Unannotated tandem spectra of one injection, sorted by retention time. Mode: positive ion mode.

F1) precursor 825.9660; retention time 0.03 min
241.0894  3; 449.9356  3; 469.9308  3; 523.9477  2; 642.5273  4; 688.5294  2; 693.9337  4; 694.0143  4; 822.0114  2; 825.9645  100

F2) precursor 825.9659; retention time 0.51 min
457.9938  2; 581.9398  3; 582.9142  2; 604.9284  2; 693.9527  4; 822.0223  3; 825.9678  100

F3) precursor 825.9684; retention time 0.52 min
263.8965  2; 581.9419  4; 583.9434  2; 693.9492  2; 694.9702  2; 737.5244  2; 822.0770  2; 823.0204  3; 825.9682  100

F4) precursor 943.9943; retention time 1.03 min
259.8815  5; 337.1028  4; 404.4804  4; 493.7957  2; 498.4942  3; 508.5069  3; 661.7542  5; 682.5986  2; 771.6097  3; 790.0248  3; 792.5664  2; 808.4797  4; 812.5065  3; 821.1159  5; 835.0897  3; 837.4916  2; 843.9586  2; 854.7026  2; 861.7720  4; 888.6060  4; 894.0454  2; 896.8758  5; 901.9974  4; 902.8607  2; 903.0146  8; 924.6319  2; 941.0005  6; 943.9912  100

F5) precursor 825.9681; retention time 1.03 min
311.9465  4; 355.3324  8; 634.7482  5; 711.0053  7; 822.0101  14; 823.0418  9; 825.9735  100

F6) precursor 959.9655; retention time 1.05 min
387.9155  7; 401.2857  9; 442.5143  13; 443.6693  13; 451.4789  12; 480.9827  15; 543.7356  14; 543.8715  7; 575.8025  19; 583.5496  12; 668.7430  10; 676.4489  11; 684.1017  8; 700.0878  15; 744.9385  8; 761.3865  15; 787.7038  8; 789.9890  9; 790.9894  11; 796.8315  10; 812.7502  11; 834.9197  7; 887.9655  10; 902.0519  15; 910.9128  12; 922.0229  9; 957.9825  100; 958.1935  12

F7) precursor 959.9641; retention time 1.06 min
345.1678  15; 365.8652  13; 452.5131  11; 508.0016  16; 533.1316  5; 598.6478  15; 630.6316  9; 643.9908  11; 683.0388  5; 688.0240  5; 732.9039  10; 771.9146  6; 790.0502  5; 793.8843  8; 814.0168  8; 831.6147  15; 902.0126  7; 903.9805  6; 912.7654  15; 922.0214  22; 957.9899  100

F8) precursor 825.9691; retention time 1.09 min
249.1562  4; 284.9050  3; 318.1715  3; 433.1228  5; 443.9241  3; 444.8924  3; 456.0369  3; 501.3695  4; 508.7553  2; 530.0019  2; 531.7609  3; 554.6845  3; 560.0969  3; 614.6526  2; 616.8915  3; 624.7896  3; 648.4476  3; 673.9668  3; 679.9260  5; 683.9169  4; 693.9584  4; 693.9991  3; 721.0394  3; 765.4745  2; 822.0280  6; 823.0134  4; 823.9817  3; 825.9659  100

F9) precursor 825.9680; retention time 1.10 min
249.1548  3; 263.9005  4; 299.9599  6; 315.9173  3; 358.0730  3; 429.1506  3; 450.8521  2; 469.9294  2; 532.8173  3; 563.9160  3; 576.9880  3; 587.0867  3; 610.6912  2; 668.9957  5; 678.4028  2; 689.7869  2; 693.9404  2; 695.9304  5; 711.9625  2; 717.0417  2; 787.9859  2; 790.0867  2; 795.8597  2; 822.0353  6; 823.0189  3; 824.0047  2; 824.0718  2; 825.9673  100

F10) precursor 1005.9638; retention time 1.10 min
249.1536  12; 431.9468  12; 544.4984  17; 580.8466  9; 601.8807  6; 623.2183  6; 628.0153  10; 704.5779  5; 707.6772  8; 723.1285  5; 725.8148  11; 733.0072  6; 735.8256  5; 767.7343  10; 769.9813  10; 778.7961  5; 790.4040  7; 798.8271  8; 807.9844  7; 810.7485  7; 812.9159  10; 858.6281  6; 863.9663  7; 922.0256  12; 943.9982  53; 944.1760  8; 944.9937  7; 1005.9557  100

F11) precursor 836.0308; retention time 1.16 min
249.1642  19; 282.9607  10; 296.1891  6; 361.2171  10; 396.9369  9; 427.9810  14; 432.9842  8; 444.8852  10; 466.9481  9; 494.9469  10; 496.8970  11; 524.0191  6; 529.7746  6; 532.7961  7; 587.1433  10; 601.9662  6; 632.9829  8; 653.8534  9; 655.9579  7; 677.0457  8; 694.0044  10; 700.0765  9; 790.3726  7; 804.6909  13; 808.0054  100; 809.0011  36; 809.0703  12; 836.0250  77

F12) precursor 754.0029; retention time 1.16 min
234.0759  8; 287.9997  9; 356.9952  11; 424.7871  12; 432.9835  9; 434.7448  7; 457.1122  4; 472.9926  11; 487.0677  4; 493.7901  8; 518.9607  8; 523.1934  7; 529.0283  13; 549.8403  9; 563.0055  6; 568.8137  8; 575.5101  11; 579.9250  5; 585.3861  13; 585.8663  8; 587.1572  5; 609.8387  7; 679.1327  7; 710.7650  9; 711.9596  100; 712.9583  32; 713.9600  28; 714.9713  7

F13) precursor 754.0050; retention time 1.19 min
200.0390  14; 203.0300  12; 222.9726  6; 232.0905  8; 317.1703  10; 343.8697  5; 507.1467  3; 529.7432  5; 563.9620  10; 569.8053  5; 580.0288  10; 656.9103  5; 660.9026  5; 711.9566  100; 712.9555  8; 713.4741  6; 713.9595  35; 714.9782  6

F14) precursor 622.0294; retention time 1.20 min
204.9798  12; 253.0490  7; 255.9365  9; 263.1208  10; 310.8139  10; 333.9536  11; 337.1008  6; 366.7946  7; 380.9243  7; 386.4685  11; 389.9574  9; 398.9259  6; 402.8950  6; 411.9741  9; 423.8570  6; 430.9644  6; 431.9805  7; 455.9122  5; 468.8377  6; 477.9840  10; 478.0183  10; 531.9169  7; 537.1999  7; 540.0090  24; 558.0344  7; 558.3222  6; 571.9380  8; 622.0301  100

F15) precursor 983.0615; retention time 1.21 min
249.1571  13; 277.2091  6; 403.9691  8; 432.8418  8; 489.4903  8; 608.7133  8; 620.7556  5; 647.8416  9; 670.5967  5; 678.2894  6; 680.4048  5; 688.2694  4; 698.9247  6; 705.0553  7; 706.9796  7; 732.7151  4; 737.0084  7; 776.7815  5; 788.9620  5; 790.4913  7; 863.9752  6; 894.0320  6; 922.0082  100; 923.0081  17; 923.9976  5; 943.9809  13; 944.0229  10; 980.9672  7

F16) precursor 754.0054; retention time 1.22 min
210.9135  12; 249.1469  7; 265.1276  7; 304.0367  7; 359.0211  7; 396.8185  7; 430.8730  10; 435.9134  6; 442.8783  6; 502.7842  7; 523.8350  6; 572.9552  10; 579.9263  7; 584.7565  7; 609.0430  6; 617.7692  7; 620.2676  6; 675.9793  15; 694.9793  6; 707.9135  8; 708.0048  6; 709.0920  6; 711.9562  100; 712.9545  24; 713.0643  7; 713.9521  30; 714.9590  10; 738.6656  6

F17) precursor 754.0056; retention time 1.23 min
260.9481  8; 340.0843  14; 410.9098  7; 414.1141  12; 461.9620  7; 504.9298  5; 532.9069  7; 535.2386  8; 539.6621  10; 560.9174  4; 567.3300  4; 567.7696  10; 576.8898  6; 579.9356  5; 581.9387  11; 616.9426  11; 626.8132  7; 627.9918  15; 635.6509  6; 641.1040  7; 711.9565  100; 712.0471  15; 712.9429  23; 713.9534  32; 718.0896  6; 718.7367  5

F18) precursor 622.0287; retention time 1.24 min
285.0472  11; 285.1219  9; 292.9133  13; 351.9564  9; 355.7769  10; 357.2303  6; 357.8473  14; 363.1914  10; 373.1060  10; 378.8567  4; 380.8333  8; 392.9421  12; 396.3096  7; 397.1081  8; 397.9250  9; 419.3296  8; 440.0803  8; 448.8447  10; 452.8136  9; 477.9706  9; 500.9544  8; 513.2076  6; 540.0037  10; 544.9459  9; 558.0203  6; 577.9222  8; 583.9730  6; 622.0326  100

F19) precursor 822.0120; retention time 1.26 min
176.0961  15; 228.0600  9; 312.9763  8; 437.1574  7; 438.0010  10; 460.6971  7; 481.7266  15; 535.1089  11; 599.1336  6; 622.7372  7; 631.8513  10; 645.8227  11; 668.8540  8; 679.8317  7; 703.7160  10; 706.8858  15; 822.0128  100

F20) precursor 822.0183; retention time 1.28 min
357.0620  11; 393.9463  12; 406.1541  15; 492.8935  11; 549.7613  13; 555.9832  11; 562.7519  6; 565.4559  11; 566.8439  9; 581.9315  6; 611.3068  10; 633.8765  7; 646.8903  9; 665.8276  9; 670.6972  14; 693.9579  21; 709.0966  9; 772.0048  7; 777.7150  11; 790.9730  6; 810.7160  9; 822.0076  100

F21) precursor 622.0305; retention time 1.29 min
230.9389  9; 259.2366  10; 268.8271  10; 274.1142  8; 292.9875  10; 316.2365  6; 331.9501  6; 337.1949  6; 343.1906  9; 345.2489  11; 353.9585  5; 374.9666  9; 391.9792  7; 393.9633  4; 415.7284  7; 426.9165  4; 435.9723  6; 440.3214  5; 443.1339  9; 444.1000  6; 450.9860  6; 455.9953  5; 463.2695  6; 538.1989  4; 540.0140  7; 567.8814  7; 572.2432  10; 622.0283  100

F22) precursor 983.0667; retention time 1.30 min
249.1535  23; 283.0981  8; 314.9677  7; 344.1914  9; 453.5163  9; 546.7117  6; 562.9884  8; 578.8345  5; 583.0419  7; 658.6458  5; 685.8126  8; 850.6753  11; 859.8091  6; 874.9211  6; 912.8104  6; 922.0117  100; 923.0222  8; 924.0344  9; 943.9813  24; 980.0078  9

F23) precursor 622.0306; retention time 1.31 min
227.2239  4; 298.9747  8; 415.0320  6; 462.9411  8; 477.9950  16; 495.1930  6; 499.1262  5; 511.5700  14; 525.9434  7; 531.2031  8; 539.9821  5; 540.0270  4; 558.0220  8; 582.9432  12; 622.0238  100

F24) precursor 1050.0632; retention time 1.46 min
289.0646  12; 532.0626  15; 554.9052  19; 560.9213  17; 615.9459  11; 629.8506  15; 633.9080  11; 678.0059  11; 707.6295  11; 723.5858  12; 800.6989  13; 821.7814  11; 853.8414  11; 868.3796  18; 879.6810  17; 922.0085  100; 923.0115  31; 923.9984  23; 939.9369  17; 959.9752  14; 977.9760  15; 995.9217  21; 1005.9611  18; 1006.9761  17; 1023.9343  11; 1024.9750  16; 1031.9103  13; 1031.9512  18

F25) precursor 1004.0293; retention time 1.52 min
259.9482  6; 436.9785  9; 474.4921  7; 486.1494  6; 519.5029  7; 621.8515  6; 645.1426  6; 716.8436  6; 723.7739  7; 726.0077  5; 730.9294  7; 733.9539  11; 738.0331  6; 753.6374  6; 757.8339  7; 774.9312  5; 781.2729  6; 782.9070  8; 785.6506  5; 838.8245  5; 843.9547  6; 867.8448  8; 922.0179  12; 923.0169  6; 929.3365  5; 943.9888  100; 945.0035  41; 997.9598  5

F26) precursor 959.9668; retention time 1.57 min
437.9664  9; 440.8506  5; 442.4832  12; 481.4744  12; 489.4889  14; 498.9405  10; 507.0169  9; 513.1275  7; 537.1412  9; 607.7498  8; 622.0131  10; 628.0851  8; 661.2072  5; 672.1166  9; 735.9293  7; 736.7381  7; 779.1331  10; 786.8428  6; 792.8372  12; 793.7493  7; 803.7526  8; 845.9949  7; 882.8391  6; 901.9937  11; 922.6340  9; 957.9959  100; 958.0653  8; 958.1257  5

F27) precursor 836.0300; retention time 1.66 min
414.7413  12; 427.0151  9; 459.0385  8; 472.9749  7; 475.0010  6; 493.9298  8; 515.9379  8; 528.0110  7; 559.8386  4; 617.9857  8; 635.9644  6; 645.8796  13; 655.9547  7; 676.9721  11; 759.2027  11; 808.0051  100; 809.0068  12; 810.0309  10; 830.5126  5; 836.0247  59

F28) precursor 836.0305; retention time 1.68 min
234.1022  11; 296.9218  10; 349.9764  14; 413.2858  15; 425.9955  12; 441.9851  10; 445.1865  8; 514.7783  10; 544.9026  10; 547.8718  8; 604.8686  8; 609.1297  12; 611.8697  15; 616.8245  10; 622.4312  19; 624.8048  13; 627.7452  8; 646.7504  7; 656.0602  10; 675.9763  8; 676.0145  9; 738.7208  11; 763.9291  14; 771.9496  8; 807.9983  95; 808.1083  16; 808.9966  18; 836.0304  100

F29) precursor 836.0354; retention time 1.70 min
239.1011  11; 412.0673  8; 471.9744  7; 486.8962  8; 534.8830  8; 563.9756  8; 579.9737  9; 583.9973  6; 610.7161  8; 623.7964  8; 633.4556  4; 651.9733  15; 661.4617  12; 675.9867  7; 684.8599  10; 686.8202  5; 694.0524  6; 709.7037  5; 709.8932  6; 715.1614  14; 743.9956  6; 769.6223  8; 808.0040  100; 808.1028  7; 808.9873  31; 836.0330  62

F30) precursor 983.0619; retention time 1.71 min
251.9593  6; 259.9401  3; 524.9921  10; 548.8438  6; 588.7533  8; 628.1189  4; 632.7671  6; 634.8106  6; 654.9271  6; 673.3413  8; 684.8598  7; 744.9656  3; 747.1886  6; 768.6677  5; 804.0829  5; 811.0063  6; 850.9678  4; 881.9573  5; 922.0121  100; 923.0048  19; 944.0311  7; 945.9920  5

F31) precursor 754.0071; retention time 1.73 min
256.8638  7; 428.4566  15; 472.8688  10; 481.9406  9; 487.9247  8; 498.8922  8; 503.0200  10; 517.0112  4; 543.9558  12; 564.9377  8; 597.9452  8; 610.8506  8; 618.8796  11; 655.9249  6; 656.1570  11; 668.9258  14; 669.1105  11; 679.9454  16; 691.0098  14; 703.0398  8; 711.9541  100; 712.9566  20; 713.9576  52; 724.7053  11; 737.1277  6

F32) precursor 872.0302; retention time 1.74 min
470.8209  10; 498.9604  11; 548.9895  8; 560.9022  10; 568.9199  18; 576.6852  14; 590.1358  14; 596.7540  9; 602.8683  14; 604.5804  7; 613.3531  14; 630.6628  6; 632.7939  6; 635.8196  11; 680.7224  10; 714.0325  17; 725.6943  11; 754.7950  12; 767.1833  14; 797.5165  8; 829.9809  100; 830.9858  7; 843.9763  13; 858.1393  9; 867.6471  7

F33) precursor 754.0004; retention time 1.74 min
259.9546  24; 286.7732  9; 308.6808  8; 327.0389  12; 344.9309  6; 392.9364  7; 431.9501  7; 432.8019  6; 450.9002  8; 472.9309  6; 481.9613  6; 496.9817  6; 505.9075  7; 524.8474  6; 530.7175  13; 543.0312  10; 549.9393  7; 556.8204  6; 588.8839  10; 599.9435  5; 601.9112  9; 633.0428  6; 649.9673  5; 679.0403  5; 711.9562  100; 712.9704  31; 713.9564  28; 714.9852  9

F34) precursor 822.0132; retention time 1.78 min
275.9103  17; 286.9205  10; 331.2235  15; 395.9603  16; 414.2763  18; 437.1335  12; 468.8881  16; 471.0270  13; 493.0786  11; 535.9719  19; 551.6658  14; 572.7073  7; 580.8471  9; 589.8492  12; 594.7609  14; 602.0280  13; 626.7657  20; 662.8561  10; 699.9114  11; 712.7968  14; 733.8659  10; 745.4602  13; 747.0585  9; 747.6545  9; 784.0151  20; 791.9529  15; 800.1158  9; 822.0107  100

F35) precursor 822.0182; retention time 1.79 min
283.9114  15; 431.7948  8; 458.7341  13; 482.7422  16; 485.9781  9; 502.7459  8; 532.8240  8; 579.7914  21; 598.1746  10; 604.7411  6; 606.9460  20; 609.0175  15; 643.1631  10; 657.9509  14; 672.6543  10; 688.9066  14; 698.9930  6; 754.8135  13; 790.9341  13; 822.0150  100

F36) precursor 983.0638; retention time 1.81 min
325.1269  5; 344.8665  7; 371.1776  7; 439.3336  11; 473.9489  6; 474.9888  8; 480.4762  10; 506.0187  11; 566.0348  5; 610.8658  4; 616.8734  5; 619.8662  6; 642.9843  5; 645.8878  9; 672.6577  5; 689.6755  6; 710.9405  5; 760.6096  7; 786.6462  6; 807.9968  5; 878.9691  6; 887.8236  4; 913.6907  5; 922.0121  100; 922.2001  7; 923.0280  17; 923.9990  4; 943.9879  18

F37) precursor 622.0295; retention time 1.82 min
287.9467  11; 317.0370  13; 318.8730  10; 330.7963  14; 331.9428  13; 336.9687  13; 351.9430  12; 354.9648  9; 356.9468  15; 388.9565  9; 393.9699  13; 403.9338  9; 405.1239  11; 417.0295  8; 451.4974  12; 455.9908  14; 473.2737  9; 477.9957  5; 487.1393  4; 509.8217  6; 558.0259  9; 622.0291  100

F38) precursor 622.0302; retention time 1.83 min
272.9414  5; 331.9478  8; 340.8851  7; 348.8690  9; 370.8837  7; 430.0526  6; 448.9386  10; 452.2757  6; 477.9918  14; 491.8262  5; 540.0029  6; 579.0728  5; 622.0302  100

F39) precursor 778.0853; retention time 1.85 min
240.7686  8; 306.9919  17; 336.9383  9; 351.0130  10; 393.0405  6; 427.8376  9; 428.9854  7; 438.8610  11; 449.9510  13; 493.8972  6; 520.8920  8; 521.8846  12; 536.1467  9; 570.0502  9; 586.8094  9; 588.9672  5; 596.7087  6; 621.7672  9; 631.5074  12; 651.0945  7; 693.4843  12; 693.9864  100; 695.0036  12; 731.9695  15; 741.7501  10; 765.0862  6

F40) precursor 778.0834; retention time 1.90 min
231.0603  13; 316.9041  11; 399.8508  9; 416.2381  7; 461.0921  14; 467.9659  10; 491.1730  13; 506.0318  11; 510.9328  11; 515.1498  8; 547.3135  8; 551.8508  11; 564.8533  9; 567.8665  6; 598.7672  9; 600.6508  11; 608.1245  13; 608.8486  13; 615.0297  7; 624.8298  5; 668.8774  6; 693.9880  100; 694.9835  28; 695.9761  13; 714.8967  13; 736.0651  9; 747.9385  8

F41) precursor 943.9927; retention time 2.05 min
215.0256  4; 377.8509  5; 392.8900  5; 424.4656  9; 427.4376  6; 428.1543  3; 451.4906  5; 453.4816  5; 453.9668  6; 454.5276  3; 480.4836  4; 493.9077  5; 498.4923  3; 558.0142  7; 615.7598  3; 631.8595  4; 656.4377  4; 669.8003  4; 675.9094  4; 721.7237  4; 722.3752  3; 783.8450  3; 792.8466  3; 855.7729  5; 864.0765  3; 870.1817  4; 902.0095  6; 943.9948  100

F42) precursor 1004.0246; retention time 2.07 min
215.0231  10; 252.0929  7; 381.2614  12; 413.2576  13; 525.6964  5; 527.8652  10; 554.8601  8; 597.8654  7; 624.8533  8; 642.0443  7; 684.7798  6; 684.8938  6; 714.7033  11; 726.8290  8; 744.7256  5; 762.9379  7; 772.8896  7; 780.1033  4; 784.8212  10; 835.6985  7; 850.8644  7; 881.9438  14; 888.8366  7; 901.9651  6; 922.0134  16; 944.0042  100; 944.9668  14; 974.6636  7

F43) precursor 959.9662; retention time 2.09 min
349.2104  7; 559.8779  9; 570.8394  9; 576.7568  5; 616.9421  8; 624.9703  13; 632.0030  11; 672.7124  8; 673.0727  9; 676.8188  5; 682.6129  5; 737.4222  7; 768.1646  15; 771.1553  9; 778.8349  15; 790.8908  12; 796.7754  6; 803.4401  6; 838.9614  9; 839.8849  13; 846.4440  5; 902.0045  6; 922.0041  16; 940.2199  5; 944.0734  5; 957.6831  11; 957.9220  13; 957.9821  100

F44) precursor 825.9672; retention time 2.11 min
215.0264  5; 277.9367  4; 337.8499  1; 440.6531  1; 460.0370  3; 507.8514  2; 528.9095  4; 531.1610  4; 551.7985  3; 580.8713  2; 581.9723  4; 602.9304  2; 605.8938  2; 607.9469  3; 633.9564  5; 652.7711  5; 666.9249  2; 689.9866  2; 693.9390  2; 699.0609  3; 708.8559  6; 713.9689  3; 776.5568  3; 822.0139  5; 823.0190  3; 825.9651  100

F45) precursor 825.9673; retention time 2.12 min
291.1712  3; 324.9533  3; 484.0071  4; 510.1295  3; 523.8233  2; 544.9717  3; 554.8220  3; 562.9418  2; 564.9482  3; 565.9630  2; 568.4460  3; 568.9791  3; 577.0470  2; 581.9412  3; 593.9446  2; 605.7360  4; 653.9933  2; 660.8005  2; 692.9572  3; 695.9395  2; 715.9115  2; 752.0252  3; 768.0667  2; 771.7070  4; 821.9980  8; 823.0173  3; 823.0734  2; 825.9729  100

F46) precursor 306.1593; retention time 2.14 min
191.1263  28; 211.0993  59; 218.1004  39; 286.2810  63; 290.9386  45; 306.1592  100

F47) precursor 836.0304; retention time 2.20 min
215.0226  10; 215.0384  11; 261.0957  13; 313.2001  11; 468.9659  13; 483.8951  9; 495.1569  19; 497.8429  6; 500.9945  11; 526.9388  13; 553.1958  9; 556.8862  7; 563.0381  7; 563.9109  9; 602.0181  15; 603.8633  13; 608.7251  8; 628.9049  8; 637.7405  6; 663.1276  11; 676.0056  23; 678.8649  11; 722.8343  8; 747.2039  9; 769.7674  11; 808.0019  100; 809.0005  28; 836.0330  68

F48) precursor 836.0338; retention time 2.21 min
214.9503  13; 215.0208  7; 266.9232  20; 310.9796  9; 379.9237  9; 390.9557  14; 402.9261  12; 429.9818  15; 480.9055  13; 505.4037  17; 519.8809  10; 539.0753  7; 610.8528  10; 620.7173  13; 626.7552  8; 631.1129  11; 648.8866  10; 648.9272  10; 672.8613  8; 675.9671  9; 676.0039  14; 677.0127  13; 688.7326  7; 693.9711  10; 807.9991  96; 808.1160  18; 808.9965  60; 836.0305  100

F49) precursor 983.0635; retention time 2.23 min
221.1226  9; 223.0552  10; 325.0067  10; 388.7893  8; 440.9797  4; 508.8662  7; 522.5027  12; 540.0209  10; 558.8422  6; 576.8431  5; 612.0428  5; 623.0312  6; 648.9780  4; 653.0597  5; 674.7460  8; 714.5298  6; 726.7837  5; 727.7542  6; 728.7260  5; 750.4644  7; 760.0526  5; 762.7535  4; 789.9850  5; 799.2766  8; 922.0080  100; 922.0839  8; 923.0124  44; 926.9003  6

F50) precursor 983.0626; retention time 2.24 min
215.0393  12; 315.1571  13; 413.4878  15; 477.8949  11; 478.9560  22; 507.4974  16; 527.0006  6; 584.8660  14; 620.8417  12; 641.9348  12; 652.0048  6; 723.9956  13; 733.9506  7; 755.7078  12; 762.7400  11; 788.8093  14; 789.9999  14; 843.1540  6; 852.1867  8; 870.2032  7; 922.0152  100; 922.1465  13; 923.0161  46; 924.0320  16; 935.9802  9; 943.9885  42; 944.0604  9; 963.3479  6

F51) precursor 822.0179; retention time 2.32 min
215.0257  13; 288.9445  8; 301.0627  6; 305.2509  8; 350.9793  7; 400.0446  8; 466.9660  11; 484.7513  12; 512.9641  12; 516.0410  9; 520.9307  9; 524.9349  8; 540.8161  8; 547.0808  9; 605.0012  6; 622.9443  5; 624.7873  6; 635.8287  13; 645.2198  6; 708.7424  7; 729.1762  5; 754.2869  6; 775.4466  7; 822.0162  100

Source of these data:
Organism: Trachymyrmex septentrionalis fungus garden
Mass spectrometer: maXis
Study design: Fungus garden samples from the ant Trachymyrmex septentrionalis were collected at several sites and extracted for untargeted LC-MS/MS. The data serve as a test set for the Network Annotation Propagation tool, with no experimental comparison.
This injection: material: fungus garden; extract: dichloromethane/methanol; method: C18 reversed phase, ESI, maXis Q-TOF
Data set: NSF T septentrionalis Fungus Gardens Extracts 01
